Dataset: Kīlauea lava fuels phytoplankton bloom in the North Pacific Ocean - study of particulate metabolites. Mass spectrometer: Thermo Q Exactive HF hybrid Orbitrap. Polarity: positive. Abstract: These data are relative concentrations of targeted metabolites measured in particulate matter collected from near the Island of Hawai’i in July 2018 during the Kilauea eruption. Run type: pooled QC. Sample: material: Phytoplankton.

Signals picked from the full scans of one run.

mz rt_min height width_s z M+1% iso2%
200.008 11.15 8.5e5 476 - - -
111.021 11.43 3.2e6 2 - - -
110.522 11.43 2.1e6 6 - - -
112.018 11.43 1.2e6 2 - - -
156.991 11.43 1.1e6 2 - - -
139.988 11.43 9.6e5 2 - - -
132.531 11.43 8.3e5 2 - - -
130.533 11.43 8.0e5 7 - - -
110.020 11.48 4.5e7 3 1 0 3
111.021 11.48 3.5e6 3 - - -
182.985 11.48 3.3e6 3 1 4 6
110.522 11.48 3.3e6 2 - - -
109.023 11.48 3.1e6 3 - - -
131.534 11.48 2.3e6 3 - - -
98.513 11.48 2.1e6 3 - - -
130.533 11.48 1.8e6 2 - - -
109.522 11.48 1.1e6 3 - - -
132.531 11.48 8.7e5 3 - - -
224.012 11.48 8.0e5 3 1 5 23
213.983 11.49 3.8e6 3 1 5 30
196.017 11.49 3.3e6 6 1 6 -
172.956 11.49 2.0e6 3 1 4 26
152.995 11.49 8.0e5 14 1 4 -
180.044 11.50 2.6e6 412 - - -
110.522 11.54 9.5e5 6 - - -
110.522 11.67 1.0e6 2 - - -
270.279 11.72 1.3e6 3 1 18 -
110.522 11.87 1.1e6 14 - - -
111.021 11.87 1.1e6 15 - - -
425.287 11.91 1.3e6 4 1 24 -
420.332 11.91 7.9e5 4 1 22 -
271.275 12.28 7.3e5 4 1 17 -
198.011 12.61 2.5e6 508 - - -
338.342 13.10 1.1e6 3 1 21 2
123.041 14.11 7.6e5 212 - - -
537.536 14.44 1.8e6 4 1 38 7
565.567 14.79 1.4e6 4 1 38 8
663.454 14.90 1.3e6 3 1 46 11
171.149 17.62 8.9e5 22 - - -
